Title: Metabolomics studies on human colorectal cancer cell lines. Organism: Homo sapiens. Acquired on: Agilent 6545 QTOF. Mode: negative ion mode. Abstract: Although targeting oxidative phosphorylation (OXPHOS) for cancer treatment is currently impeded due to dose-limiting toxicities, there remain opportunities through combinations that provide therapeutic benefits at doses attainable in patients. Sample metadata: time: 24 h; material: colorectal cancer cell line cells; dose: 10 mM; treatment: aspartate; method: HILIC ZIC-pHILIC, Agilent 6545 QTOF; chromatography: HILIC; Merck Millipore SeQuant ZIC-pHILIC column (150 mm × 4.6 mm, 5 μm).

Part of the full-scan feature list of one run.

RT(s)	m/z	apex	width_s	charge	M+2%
125	342.025	1.2e4	6	-	-
126	417.073	1.4e6	5	1	3
126	435.085	2.6e5	7	1	5
126	234.004	1.8e5	10	1	-
126	234.023	1.0e5	9	1	-
126	329.092	8.3e4	6	1	-
126	373.082	8.1e4	6	1	-
126	190.014	7.6e4	11	1	-
126	416.087	7.5e4	5	-	-
126	434.100	6.6e4	7	-	-
126	326.030	5.8e4	7	1	-
126	433.066	5.6e4	6	-	-
126	616.065	5.6e4	5	-	-
126	389.076	5.5e4	5	1	-
126	146.025	5.0e4	10	1	-
126	799.133	5.0e4	5	1	-
126	373.103	4.2e4	5	-	-
126	190.031	4.1e4	9	1	-
126	329.113	4.0e4	5	1	-
126	817.145	3.8e4	6	1	13
126	416.111	3.7e4	5	-	-
126	708.093	3.7e4	5	2	-
126	634.076	3.4e4	6	1	17
126	391.095	3.3e4	5	1	-
126	326.049	3.2e4	6	1	-
126	389.099	2.6e4	5	-	-
126	717.102	2.4e4	4	1	-
126	347.103	2.3e4	6	-	-
126	517.068	2.0e4	5	-	-
126	138.020	2.0e4	7	-	-
126	608.104	2.0e4	5	2	-
126	617.083	1.9e4	5	-	-
126	451.080	1.8e4	9	-	-
126	407.088	1.8e4	5	-	-
126	372.098	1.8e4	5	-	-
126	233.020	1.8e4	11	-	-
126	507.565	1.7e4	5	-	-
126	726.106	1.6e4	6	-	-
126	516.570	1.6e4	5	-	-
126	716.606	1.5e4	4	-	-
126	617.165	1.5e4	5	-	-
126	1016.132	1.5e4	4	-	-
126	599.152	1.4e4	5	-	-
126	426.083	1.3e4	5	-	-
126	298.035	1.3e4	6	-	-
126	599.600	1.3e4	5	2	-
126	538.091	1.3e4	6	1	-
126	547.080	1.3e4	5	1	-
126	390.106	1.2e4	5	-	-
126	835.156	1.2e4	5	-	-
126	508.561	1.2e4	5	-	-
127	252.015	1.1e5	14	1	4
127	252.034	6.0e4	14	-	-
127	146.040	2.4e4	10	1	-
127	164.035	1.6e4	11	-	-
127	252.998	2.7e4	16	-	-
127	344.041	1.5e4	14	-	-
139	560.874	1.2e4	71	-	-
160	435.107	1.9e4	5	-	-
172	435.107	1.6e4	5	-	-
173	131.013	1.4e4	46	-	-
181	435.107	1.5e4	6	-	-
182	119.036	1.8e5	73	-	-
182	119.050	8.8e4	72	1	-
190	778.513	1.9e4	11	-	-
192	473.281	1.6e5	20	-	-
192	465.326	2.1e4	7	-	-
193	473.306	8.4e4	19	1	-
193	489.277	1.9e4	18	1	-
194	883.532	7.4e4	23	1	-
194	909.547	4.7e4	24	1	-
194	911.561	2.8e4	24	1	-
194	895.574	2.0e4	29	-	-
194	915.594	1.9e4	24	-	-
194	907.532	1.4e4	24	1	-
195	885.547	1.0e5	24	1	-
195	474.285	4.7e4	23	1	-
195	465.303	4.0e4	22	1	11
195	865.503	2.7e4	20	-	-
195	810.527	2.3e4	39	1	-
195	787.531	1.8e4	39	-	-
195	897.585	1.4e4	31	-	-
195	815.560	1.2e4	41	-	-
196	861.548	1.2e5	26	1	-
196	835.533	1.1e5	30	1	24
196	887.561	5.3e4	26	1	-
196	881.518	2.8e4	25	1	-
196	867.544	2.5e4	32	-	-
196	871.578	1.6e4	32	-	-
196	789.547	1.1e5	42	-	-
196	863.563	9.2e4	28	1	21
196	834.527	6.4e4	34	-	-
196	859.532	3.6e4	26	1	-
196	655.419	1.9e4	22	-	-
196	808.512	1.5e4	14	1	-
196	916.598	1.3e4	21	1	-
196	699.496	1.2e4	32	-	-
197	816.571	3.9e4	47	-	-
197	747.516	3.7e4	29	-	-
197	760.513	3.4e4	41	-	-
197	807.498	2.1e4	26	-	-
197	802.567	1.7e4	42	-	-
197	778.544	1.6e4	3	-	-
197	221.154	1.5e4	46	-	-
197	813.545	1.2e4	39	-	-
198	833.517	5.0e4	26	-	-
198	473.399	3.9e4	33	1	-
198	786.527	3.7e4	38	-	-
198	857.517	2.6e4	24	1	-
198	773.532	1.6e4	28	-	-
198	807.540	1.4e4	39	-	-
198	896.588	1.3e4	32	-	-
198	788.544	2.4e5	43	-	-
198	774.540	4.2e4	35	1	-
198	868.565	3.0e4	37	1	-
199	339.199	2.9e4	39	-	-
199	538.518	2.8e4	32	-	-
199	814.557	2.7e4	42	-	-
199	776.554	2.6e4	40	-	-
199	842.569	2.5e4	39	1	-
199	812.541	2.4e4	40	-	-
199	761.531	1.7e4	57	-	-
199	562.502	1.4e4	39	1	-
199	892.574	1.2e4	32	-	-
199	893.565	1.2e4	29	-	-
200	790.543	5.5e4	40	-	-
200	748.525	5.4e4	33	1	-
200	529.461	3.8e4	24	1	-
200	743.541	2.1e4	41	-	-
200	720.495	1.8e4	33	1	-
200	772.529	1.6e4	37	-	-
200	714.501	1.5e4	40	-	-
200	872.607	1.3e4	38	1	-
200	751.544	1.3e4	44	-	-
200	536.505	1.2e5	31	1	-
200	746.512	3.9e4	32	-	-
200	866.549	2.8e4	31	-	-
200	700.525	2.4e4	44	1	-
200	646.612	2.3e4	28	-	-
200	325.205	2.2e4	43	-	-
200	765.521	2.1e4	13	-	-
200	894.582	1.8e4	31	-	-
200	563.549	1.5e4	33	-	-
201	794.554	3.6e4	49	-	-
201	849.599	2.9e4	47	1	-
201	844.586	2.9e4	43	1	-
201	716.517	2.2e4	45	-	-
201	495.244	1.3e4	34	-	-
201	832.580	1.2e4	37	-	-
202	846.585	9.0e4	40	-	-
202	766.538	7.3e4	35	1	25
202	818.556	6.6e4	39	1	-
202	744.552	4.3e4	44	1	-
202	722.510	2.7e4	37	1	-
202	822.576	2.7e4	43	1	-
202	791.543	2.1e4	37	-	-
202	762.520	2.0e4	39	-	-
202	874.614	2.0e4	46	1	-
202	817.573	2.0e4	45	-	-
202	778.561	1.8e4	40	1	-
202	620.597	1.5e4	30	1	-
202	820.569	1.7e5	44	-	-
202	792.541	7.4e4	43	-	-
202	870.581	2.3e4	34	-	-
202	648.627	2.3e4	32	1	21
203	742.538	4.6e4	39	-	-
203	804.573	1.4e4	43	-	-
204	325.183	4.6e4	41	1	-
204	847.588	4.6e4	41	-	-
204	750.540	2.9e4	44	-	-
204	339.222	1.5e4	45	1	-
204	840.546	1.5e4	37	-	-
204	821.572	7.8e4	47	-	-
204	848.599	5.8e4	47	-	-
204	311.167	5.1e4	39	1	-
204	777.562	1.3e4	49	-	-
204	726.540	1.2e4	43	-	-
205	297.152	1.9e4	34	1	-
205	327.232	1.7e4	32	-	-
206	265.147	3.4e4	28	1	-
206	311.187	2.6e4	41	1	-
206	698.553	1.7e4	37	-	-
206	716.551	1.7e4	44	-	-
206	728.553	1.3e4	43	-	-
206	283.263	6.0e4	35	-	-
206	793.543	3.4e4	46	-	-
206	806.574	2.1e4	47	-	-
206	265.166	1.8e4	28	1	-
206	795.557	1.6e4	49	-	-
206	865.497	1.3e4	21	-	-
207	283.282	3.0e4	33	-	-
207	714.543	2.2e4	41	1	-
207	281.267	2.1e4	39	1	-
208	281.247	4.2e4	37	1	-
208	255.251	2.3e4	33	1	-
209	255.232	4.5e4	35	1	-
209	284.267	1.2e4	38	1	-
209	361.259	1.3e4	53	1	-
211	388.155	1.2e4	42	-	-
211	764.557	6.5e4	59	-	-
211	834.565	2.2e4	24	-	-
213	323.148	2.1e4	27	1	-
214	279.159	1.2e4	25	-	-
215	765.564	2.9e4	62	-	-
215	295.154	1.7e4	18	-	-
216	293.176	5.0e4	33	1	19
216	309.170	2.9e4	30	1	-
216	271.118	1.7e4	19	1	-
217	309.191	1.4e4	28	1	-
218	763.560	1.2e5	62	-	-
219	244.137	1.9e4	16	-	-
223	269.138	1.2e4	17	-	-
232	209.094	1.6e4	19	-	-
232	61.999	1.4e4	78	-	-
233	766.565	2.5e4	8	-	-
237	61.989	2.5e4	79	-	-
241	230.986	1.2e4	158	-	-
242	417.095	1.7e4	14	1	-
246	242.194	6.8e4	22	1	-
248	242.176	1.4e5	22	1	2
259	228.178	2.1e4	14	-	-
259	239.140	1.2e4	62	-	-
259	228.160	4.5e4	14	1	-
261	981.995	8.7e5	702	-	-
261	297.191	2.9e4	13	1	-
261	341.159	1.9e4	14	1	-
262	417.096	1.8e4	19	-	-
263	297.170	5.8e4	13	1	5
270	214.144	4.8e4	5	1	-
270	214.162	2.4e4	6	1	-
270	303.145	1.6e4	6	1	-
270	129.055	1.2e4	7	-	-
271	241.144	9.7e4	5	1	-
271	241.162	4.8e4	4	-	-
271	211.097	1.2e4	11	1	-
271	237.124	8.6e4	13	1	-
271	237.143	4.4e4	5	1	-
271	289.128	1.2e4	5	1	-
272	243.159	2.2e4	4	-	-
283	417.096	1.3e4	7	-	-
285	118.904	1.1e5	103	-	-
288	116.921	6.1e4	103	-	-
288	120.901	4.1e4	103	-	-
289	116.907	1.2e5	103	-	-
290	120.040	1.3e4	759	-	-
294	118.918	5.8e4	102	-	-
303	120.914	2.0e4	101	-	-
305	417.096	1.2e4	6	-	-
342	417.096	1.6e4	32	-	-
350	252.015	1.5e4	58	-	-
371	435.084	2.0e4	96	-	-
403	996.011	4.6e4	70	-	-
404	283.264	1.2e4	68	-	-
406	135.971	1.2e4	41	-	-
418	325.184	1.5e4	63	-	-
421	311.168	1.5e4	72	1	-
422	1170.977	1.5e4	68	-	-
423	352.076	1.5e4	76	-	-
424	560.899	1.8e4	5	-	-
424	417.096	2.1e4	22	-	-
426	248.974	1.2e7	652	1	-
426	249.994	1.8e5	340	-	-
428	337.904	9.4e4	14	1	48
428	1169.975	6.7e4	72	-	-
428	337.926	4.5e4	14	-	-
428	560.874	4.6e4	16	1	46
428	339.925	2.2e4	12	-	-
430	353.050	2.5e5	5	1	6
430	237.124	1.6e5	4	1	-
430	237.143	8.1e4	4	1	-
430	354.072	2.7e4	4	-	-
430	371.060	2.3e4	5	1	-
430	121.029	1.9e4	4	-	-
430	127.040	1.5e4	4	-	-
430	227.129	1.5e4	3	-	-
430	297.170	1.4e4	4	1	-
430	190.054	7.3e4	4	1	-
430	134.047	4.2e4	5	1	-
430	186.113	3.7e4	4	1	-
430	190.071	3.6e4	3	-	-
430	178.051	3.1e4	3	-	-
430	99.009	2.9e4	3	-	-
430	121.042	2.5e4	3	-	-
430	173.045	2.2e4	4	-	-
430	134.061	2.1e4	5	-	-
430	186.130	2.0e4	4	-	-
430	495.210	1.9e4	4	1	-
430	243.159	1.7e4	4	-	-
430	178.066	1.5e4	3	1	-
430	99.021	1.4e4	3	-	-
430	124.991	1.3e4	4	-	-
430	371.081	1.3e4	5	1	-
430	173.062	1.2e4	3	-	-
430	303.146	1.2e4	3	-	-
430	187.061	1.2e4	4	-	-
431	176.038	9.2e4	4	1	-
431	176.054	4.5e4	4	-	-
431	189.076	1.2e4	4	-	-
443	417.096	1.8e4	29	-	-
459	435.106	1.2e4	18	1	-
460	133.991	2.1e4	22	-	-
460	191.082	1.7e4	28	-	-
473	168.066	1.4e4	18	-	-
503	417.096	1.8e4	39	1	-
513	435.084	2.6e4	212	-	-
513	435.106	1.4e4	30	-	-
520	417.096	1.8e4	3	-	-
543	435.106	1.3e4	37	-	-
545	252.015	1.3e4	210	-	-
546	134.047	1.8e4	26	-	-
557	352.076	1.9e4	208	-	-
557	417.096	1.7e4	43	-	-
557	146.096	1.2e4	30	-	-
559	146.082	2.6e4	32	-	-
559	438.218	2.1e4	24	-	-
560	61.998	3.0e4	41	-	-
560	281.099	5.0e4	32	-	-
560	322.077	4.3e4	34	-	-
560	281.119	2.5e4	33	-	-
560	400.055	1.4e4	32	-	-
560	321.080	1.2e4	33	-	-
561	218.103	8.2e5	22	1	1
561	218.120	3.1e5	31	1	2
561	437.213	1.0e5	23	-	-
561	61.989	5.8e4	44	-	-
561	437.237	5.5e4	23	-	-
561	88.040	1.9e4	32	-	-
563	445.201	1.8e4	22	-	-
564	322.098	2.3e4	36	-	-
564	128.021	2.1e4	181	-	-
567	86.000	1.9e4	527	-	-
578	164.002	1.5e4	30	-	-
582	82.954	5.4e4	24	-	-
582	84.952	1.9e4	23	-	-
583	82.966	2.5e4	24	-	-
586	417.096	1.6e4	10	-	-
600	166.018	1.4e4	26	1	-
606	181.066	1.2e4	26	1	-
609	181.050	2.6e4	26	1	-
637	417.096	1.6e4	6	-	-
646	160.061	4.8e4	26	-	-
646	160.076	2.2e4	26	-	-
652	417.096	1.5e4	7	-	-
655	89.036	2.8e4	26	-	-
656	89.024	5.9e4	26	-	-
659	351.153	1.2e4	25	-	-
660	164.072	3.2e5	24	1	-
660	147.045	1.3e4	24	-	-
660	135.031	1.9e4	19	-	-
661	164.087	1.6e5	24	1	-
662	351.132	2.4e4	25	-	-
666	187.042	4.0e4	18	-	-
666	187.058	2.0e4	19	-	-
700	417.096	1.5e4	12	1	-
706	136.122	1.6e4	21	-	-
708	130.087	2.8e5	23	-	-
708	130.100	1.4e5	22	-	-
709	136.107	3.4e4	23	-	-
710	155.024	1.5e4	26	-	-
710	131.091	1.9e4	23	1	-
711	279.059	1.8e4	20	-	-
712	128.035	1.0e6	20	-	-
712	128.049	3.9e5	24	1	1
713	111.020	3.0e4	27	-	-
713	111.032	1.5e4	26	-	-
714	129.039	5.0e4	23	1	-
714	417.096	1.4e4	11	-	-
717	155.010	3.1e4	26	-	-
724	302.000	2.2e4	26	-	-
727	131.010	1.5e4	26	-	-
738	187.072	1.7e4	21	1	-
746	130.087	2.8e5	23	1	1
747	130.100	1.4e5	22	1	-
749	417.095	1.5e4	23	-	-
750	116.048	1.8e4	22	1	-
750	84.046	1.3e4	22	1	-
750	146.046	4.1e5	23	-	-
750	146.061	2.2e5	23	-	-
750	74.025	2.9e4	22	-	-
750	98.025	2.0e4	23	1	-
751	74.035	1.4e4	22	-	-
752	147.049	2.5e4	24	-	-
752	147.064	1.3e4	23	-	-
753	116.035	3.5e4	22	1	-
761	128.021	1.4e4	150	-	-
764	417.095	1.5e4	10	-	-
770	319.077	1.2e4	18	1	-
771	322.009	1.8e4	24	1	16
771	148.059	5.9e4	22	1	-
772	148.044	1.2e5	22	1	5
777	157.050	3.0e4	37	-	-
778	171.066	1.5e5	20	-	-
778	127.076	2.4e4	20	-	-
778	157.065	1.3e4	36	-	-
778	127.091	1.2e4	20	1	-
779	203.082	7.4e4	25	1	-
780	171.082	7.4e4	20	1	-
780	172.070	1.4e4	18	1	-
781	203.100	3.8e4	25	1	-
791	151.026	5.8e4	23	1	-
